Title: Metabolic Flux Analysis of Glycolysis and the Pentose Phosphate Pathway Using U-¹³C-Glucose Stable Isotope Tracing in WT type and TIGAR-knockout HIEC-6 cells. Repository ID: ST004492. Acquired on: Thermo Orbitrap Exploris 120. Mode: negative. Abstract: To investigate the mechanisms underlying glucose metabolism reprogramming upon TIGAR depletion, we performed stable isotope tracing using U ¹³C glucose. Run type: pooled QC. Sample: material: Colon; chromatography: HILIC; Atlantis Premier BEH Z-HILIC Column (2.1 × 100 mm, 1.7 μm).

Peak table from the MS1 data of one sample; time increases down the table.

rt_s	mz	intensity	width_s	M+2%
288	149.0469	2.8e4	15	-
289	121.0156	3.3e4	3	-
289	118.9269	2.4e5	6	-
289	114.9207	2.8e4	4	-
289	565.8387	4.1e4	10	-
289	414.9559	3.7e4	12	-
289	124.0404	2.8e4	4	-
290	369.9181	5.3e4	8	-
290	545.8204	3.0e4	10	-
290	202.0263	1.3e5	44	-
290	570.8632	3.7e4	17	-
290	93.0094	2.8e4	2	-
290	176.8952	3.8e5	2	-
291	423.8579	2.9e4	9	-
291	254.2207	2.7e4	12	-
291	118.9183	2.0e5	2	-
291	134.8973	4.7e4	8	-
291	214.8593	1.1e5	29	-
291	573.8356	2.8e4	2	-
291	389.8768	2.7e4	4	-
291	451.9205	2.9e4	28	-
291	234.9680	2.8e4	6	-
292	451.9287	2.8e4	2	-
292	405.8917	1.3e5	113	-
292	346.8784	8.5e4	61	-
292	202.0289	6.3e4	11	-
292	378.9825	2.8e4	8	-
292	663.8233	3.1e4	6	-
293	313.9332	4.2e4	18	-
293	114.9341	3.7e5	2	-
293	76.9700	4.3e4	10	-
294	643.0879	3.0e4	21	-
294	176.8953	4.1e5	5	-
294	135.8948	2.2e5	1	-
294	169.9927	2.8e4	7	-
295	194.9091	1.5e5	1	-
295	406.8895	1.3e5	108	-
295	85.0043	1.7e5	2	-
295	146.0346	3.1e4	22	-
295	375.9254	2.8e4	4	-
296	194.9009	7.1e4	2	-
296	159.8935	3.2e4	8	-
296	149.0469	3.1e4	13	-
296	541.9915	3.0e4	2	-
296	144.0316	3.0e4	4	-
296	178.9837	2.9e4	8	-
297	176.8953	4.5e5	4	-
297	296.9780	3.2e4	7	-
297	118.9183	3.8e5	1	-
297	118.9269	2.4e5	3	-
297	169.9364	3.4e4	23	-
297	494.9186	3.0e4	5	-
298	235.9658	4.2e4	2	-
298	159.8930	3.2e4	7	-
298	365.8328	3.2e4	12	-
298	161.0217	3.1e4	5	-
298	89.0244	2.1e5	8	-
298	120.0316	1.6e5	58	-
298	166.9416	2.8e4	2	-
298	348.8753	3.8e4	15	-
298	541.9917	2.9e4	15	-
298	234.9678	2.8e4	2	-
298	269.1395	2.7e4	9	-
299	114.9341	3.9e5	2	-
299	190.9859	2.0e5	3	-
299	283.0286	1.0e5	44	-
299	133.0268	3.2e4	15	-
299	352.9330	2.7e4	17	-
300	295.9294	3.3e4	25	-
300	545.8206	3.0e4	12	-
300	89.0244	2.2e5	1	-
300	83.0251	1.3e5	168	-
300	415.9537	4.4e4	6	-
300	156.8948	2.9e4	19	-
301	143.9914	1.6e5	3	-
301	345.8805	6.2e4	7	-
301	215.8595	3.2e4	16	-
301	332.7947	3.0e4	15	-
301	118.9183	1.1e5	1	-
301	374.9923	2.8e4	3	-
301	114.0561	2.8e4	41	-
301	120.0316	1.4e5	1	-
301	645.8465	3.2e4	7	-
302	176.8953	4.2e5	3	-
302	203.0231	1.3e5	90	-
302	212.9284	4.9e4	2	-
302	236.9923	3.2e4	17	-
302	135.8948	2.8e5	9	-
302	194.8999	9.5e4	7	-
302	87.0087	2.8e4	6	-
302	235.9654	3.3e4	2	-
302	296.9779	2.8e4	14	-
302	109.0156	2.8e4	3	-
302	495.9342	3.0e4	12	-
303	190.9859	1.9e5	2	-
303	651.8686	3.4e4	7	-
303	118.9183	2.3e5	1	-
303	85.0043	1.9e5	7	-
303	214.0485	6.2e4	2	-
303	134.8971	4.7e4	4	-
303	378.9828	2.7e4	3	-
304	134.8973	4.9e4	3	-
304	673.9186	3.4e4	8	-
304	650.8704	2.8e4	4	-
304	118.9269	2.5e5	7	-
304	194.9006	8.5e4	6	-
304	494.9185	2.9e4	8	-
304	176.8953	4.4e5	3	-
304	85.0043	2.2e5	1	-
305	85.0043	1.6e5	2	-
305	588.8952	3.0e4	8	-
305	485.0687	3.4e4	8	-
305	254.8097	3.2e4	24	-
306	359.0147	3.4e4	36	-
306	293.1800	2.8e4	4	-
307	449.8979	5.6e4	24	-
307	212.9284	3.8e4	9	-
307	491.8324	3.0e4	17	-
307	195.9102	3.2e4	3	-
307	348.8753	3.2e4	17	-
308	118.9269	2.6e5	14	-
308	134.8971	4.6e4	3	-
308	194.9010	7.9e4	7	-
308	240.0593	2.9e4	6	-
309	413.9306	9.8e4	86	-
309	486.8640	3.3e4	6	-
309	650.8703	3.1e4	7	-
309	212.9325	3.1e4	6	-
309	89.0244	2.1e5	9	-
309	135.8948	2.5e5	4	-
309	382.8451	2.9e4	47	-
310	211.9292	4.0e5	48	-
310	159.8929	3.5e4	7	-
310	178.9109	3.0e4	9	-
310	210.1580	3.5e4	11	-
310	195.9101	3.2e4	3	-
310	487.8949	3.1e4	5	-
310	76.9700	4.4e4	11	-
310	92.0345	3.2e4	27	-
311	306.0766	1.8e5	10	-
311	194.9146	4.8e4	3	-
311	134.8973	4.4e4	3	-
311	487.8616	3.0e4	13	-
311	388.8790	5.1e4	5	-
311	235.9657	3.5e4	5	-
311	389.8873	4.3e4	13	-
312	328.0585	5.3e4	9	-
312	397.8734	4.7e4	9	-
312	307.0799	3.3e4	6	-
312	645.8469	3.1e4	12	-
312	87.0451	3.0e4	11	-
312	435.9464	3.5e4	3	-
312	408.8861	2.9e4	16	-
312	336.8128	2.8e4	3	-
313	99.9257	2.6e5	37	-
313	135.8948	2.4e5	2	-
313	109.0156	2.8e4	8	-
313	194.9000	1.0e5	13	-
313	134.8973	4.2e4	5	-
313	85.9996	3.4e4	6	-
313	89.0244	2.1e5	5	-
313	353.0697	3.6e4	20	-
313	99.0064	3.1e4	29	-
314	177.9031	2.0e5	43	-
314	236.9799	4.4e4	6	-
314	96.0091	2.7e4	6	-
314	114.9341	4.4e5	9	-
314	118.9182	7.3e4	2	-
314	249.1496	3.3e4	2	-
314	414.9294	2.9e4	8	-
314	346.0557	2.9e4	6	-
314	423.8579	3.3e4	28	-
314	494.9187	2.7e4	4	-
314	362.9940	3.5e4	9	-
315	120.0316	1.7e5	73	-
315	213.9084	5.2e4	14	-
315	76.9700	3.8e4	4	-
316	387.8909	5.7e4	18	-
316	648.8403	2.8e4	5	-
316	212.9286	3.6e4	3	-
316	155.9470	2.9e4	5	-
316	411.9176	2.9e4	5	-
317	190.9860	2.3e5	26	-
317	208.8249	2.8e4	4	-
317	73.0295	1.7e5	3	-
317	143.9914	1.5e5	26	-
317	132.9235	4.5e4	1	-
317	313.9332	3.1e4	19	-
317	235.9802	1.1e5	1	-
317	407.8874	6.2e4	31	-
317	235.9655	3.3e4	4	-
317	674.9168	3.2e4	9	-
317	317.2851	3.8e4	5	-
317	138.8901	3.1e4	13	-
318	123.9021	3.1e4	5	-
318	591.9157	4.5e4	24	-
318	194.9151	3.5e4	6	-
318	124.0016	3.4e4	7	-
318	396.8754	3.1e4	20	-
318	651.8679	2.8e4	5	-
318	161.0455	4.2e4	11	-
318	647.8420	3.9e4	6	-
318	234.8647	3.1e4	5	-
319	177.9031	2.2e5	7	-
319	118.9183	1.4e5	1	-
319	205.9267	2.7e4	13	-
319	199.1704	3.5e4	8	-
319	646.8441	4.7e4	13	-
319	495.9342	3.9e4	6	-
319	182.9642	3.5e4	17	-
319	215.8595	3.1e4	7	-
320	177.8953	9.5e4	31	-
320	194.9001	1.1e5	7	-
320	262.9845	4.0e4	1	-
320	121.0156	3.2e4	53	-
320	146.0459	5.0e4	3	-
320	394.9601	2.9e4	21	-
321	392.9766	3.2e4	11	-
321	728.8482	3.1e4	2	-
321	587.8975	2.8e4	9	-
321	238.9484	3.1e4	12	-
322	194.9005	1.0e5	9	-
322	221.1546	5.1e4	2	-
322	348.8754	3.1e4	16	-
322	545.8205	3.1e4	15	-
322	296.9779	3.4e4	3	-
322	169.9927	2.8e4	15	-
322	76.9699	3.5e4	5	-
322	494.9186	2.8e4	16	-
323	544.8226	2.9e4	16	-
323	729.8452	2.7e4	5	-
323	410.9377	1.0e5	80	-
323	448.8999	9.4e4	111	-
324	392.9650	7.5e4	31	-
324	76.9700	4.8e4	4	-
324	283.9225	3.7e4	16	-
324	495.9340	3.6e4	8	-
324	491.8326	2.9e4	14	-
324	177.9031	2.4e5	7	-
324	208.8250	2.8e4	10	-
324	112.0153	2.8e4	18	-
325	456.9406	3.6e4	4	-
325	566.8370	3.5e4	5	-
325	87.0451	2.8e4	8	-
325	161.0455	3.0e4	5	-
325	588.8776	2.9e4	6	-
325	377.9145	2.8e4	1	-
325	118.9183	1.0e5	1	-
325	645.8467	3.3e4	10	-
325	295.9113	3.1e4	4	-
325	352.9331	2.8e4	3	-
326	155.9470	3.2e4	6	-
326	592.9137	5.8e4	2	-
326	212.9284	3.8e4	4	-
326	159.8940	3.3e4	2	-
326	551.8983	2.9e4	8	-
326	193.0871	2.8e4	2	-
326	133.0268	2.8e4	4	-
326	412.9154	3.4e4	11	-
327	556.9707	3.4e4	8	-
327	118.9269	2.8e5	11	-
327	562.9881	3.6e4	14	-
327	168.9894	4.4e5	2	-
327	552.8962	3.0e4	7	-
327	664.8212	3.9e4	8	-
327	662.8248	3.6e4	5	-
327	643.0879	3.3e4	5	-
328	73.0295	1.7e5	12	-
328	240.0592	2.8e4	2	-
328	99.9257	2.6e5	2	-
328	452.9259	5.6e4	19	-
328	492.8302	2.9e4	17	-
328	232.9247	2.8e4	12	-
328	194.9091	3.5e5	1	-
328	412.9330	1.7e5	114	-
328	145.0506	7.4e4	7	-
329	134.8972	3.9e4	3	-
329	328.9842	3.0e4	3	-
329	124.0016	2.7e4	5	-
330	567.8699	5.8e4	11	-
330	72.9931	3.2e4	10	-
330	142.0510	2.8e4	7	-
330	73.0295	1.5e5	2	-
330	569.8647	9.9e4	64	-
330	587.8975	3.9e4	19	-
330	89.0244	2.3e5	24	-
330	235.9803	1.3e5	1	-
330	194.9010	1.2e5	4	-
330	493.9385	7.4e4	59	-
330	208.8249	3.1e4	6	-
331	85.0043	2.2e5	43	-
331	565.8388	4.2e4	8	-
331	650.8702	3.6e4	12	-
331	171.1026	3.3e4	9	-
331	212.9285	2.9e4	13	-
331	570.8632	3.7e4	9	-
331	160.9377	3.1e4	6	-
331	123.9021	2.8e4	11	-
331	99.0080	2.8e4	3	-
331	194.9091	3.1e5	1	-
331	194.9149	5.1e4	6	-
331	474.9680	4.8e4	34	-
331	297.2435	2.9e4	3	-
331	73.0295	1.9e5	1	-
331	76.9700	4.5e4	5	-
332	99.9257	2.6e5	6	-
332	177.9031	2.5e5	7	-
332	133.0268	3.3e4	10	-
332	138.8901	3.1e4	5	-
333	393.9627	1.3e5	100	-
333	494.9363	6.6e4	24	-
333	75.0088	4.6e4	7	-
333	118.0159	3.2e4	8	-
333	118.9183	6.6e4	2	-
333	353.0697	3.7e4	4	-
333	670.8804	2.8e4	10	-
333	73.0295	1.7e5	21	-
333	100.9259	4.4e4	16	-
334	347.8766	3.7e4	8	-
334	78.9590	9.7e4	13	-
334	339.7965	2.8e4	2	-
334	194.8959	3.3e4	4	-
334	269.1395	2.9e4	7	-
334	495.9343	3.7e4	6	-
334	199.1704	3.2e4	17	-
334	606.0744	3.0e4	1	-
334	485.0688	2.8e4	9	-
334	219.1755	2.8e4	5	-
335	411.9355	2.4e5	123	-
335	101.0244	3.0e4	11	-
335	491.8326	2.8e4	7	-
335	235.9657	3.1e4	1	-
335	159.8940	3.0e4	1	-
335	214.8593	2.2e5	43	-
335	190.9860	2.2e5	8	-
335	194.9000	1.4e5	15	-
335	534.9170	3.1e4	4	-
335	674.9166	3.0e4	8	-
336	195.9104	4.2e4	8	-
336	202.0743	3.1e4	38	-
336	76.9700	4.8e4	4	-
336	100.9461	3.3e4	15	-
336	112.0153	2.7e4	6	-
336	305.9789	4.2e4	13	-
336	238.0721	2.9e4	5	-
337	99.9257	2.8e5	3	-
337	177.8953	1.3e5	14	-
337	296.9779	3.3e4	4	-
337	492.9408	5.1e4	12	-
337	478.9746	3.8e4	7	-
337	269.2123	3.7e4	6	-
337	663.8236	4.5e4	8	-
337	588.8953	4.0e4	7	-
337	650.8704	3.3e4	5	-
337	235.9804	1.5e5	2	-
337	134.8972	4.7e4	5	-
337	161.0455	3.7e4	5	-
337	463.0119	2.8e4	9	-
338	411.9175	3.0e4	17	-
338	71.0139	3.0e4	9	-
338	159.8935	4.6e4	2	-
338	193.9632	4.2e4	38	-
338	673.9188	3.9e4	19	-
338	114.0561	3.4e4	6	-
338	189.8775	3.1e4	9	-
338	190.9859	1.8e5	1	-
338	116.9258	6.0e4	2	-
338	169.9364	2.9e4	11	-
339	568.8676	9.6e4	53	-
339	409.8292	4.2e4	6	-
339	311.1687	3.2e4	8	-
339	347.8766	3.1e4	10	-
339	130.9649	3.0e4	4	-
339	194.9092	3.0e5	1	-
339	336.8783	3.3e4	18	-
339	99.9257	2.8e5	4	-
339	134.8971	2.8e4	1	-
339	234.9831	2.8e4	4	-
339	544.8226	2.8e4	9	-
340	194.9010	1.5e5	3	-
340	116.9318	6.5e4	2	-
340	394.9601	3.9e4	3	-
340	340.9263	3.4e4	13	-
340	674.9173	3.2e4	2	-
340	411.9175	3.1e4	10	-
340	273.8907	2.9e4	9	-
341	495.9343	2.9e4	5	-
341	276.9317	2.9e4	6	-
341	376.9874	6.3e4	5	-
341	541.9918	3.4e4	1	-
341	556.9706	2.9e4	6	-
341	99.9257	2.7e5	2	-
341	194.9005	1.4e5	12	-
341	658.9429	4.0e4	13	-
341	134.8971	3.9e4	2	-
341	275.8799	3.8e4	10	-
341	138.8901	3.8e4	7	-
341	494.9186	3.0e4	3	-
341	352.9333	2.8e4	3	-
342	534.9289	3.8e4	7	-
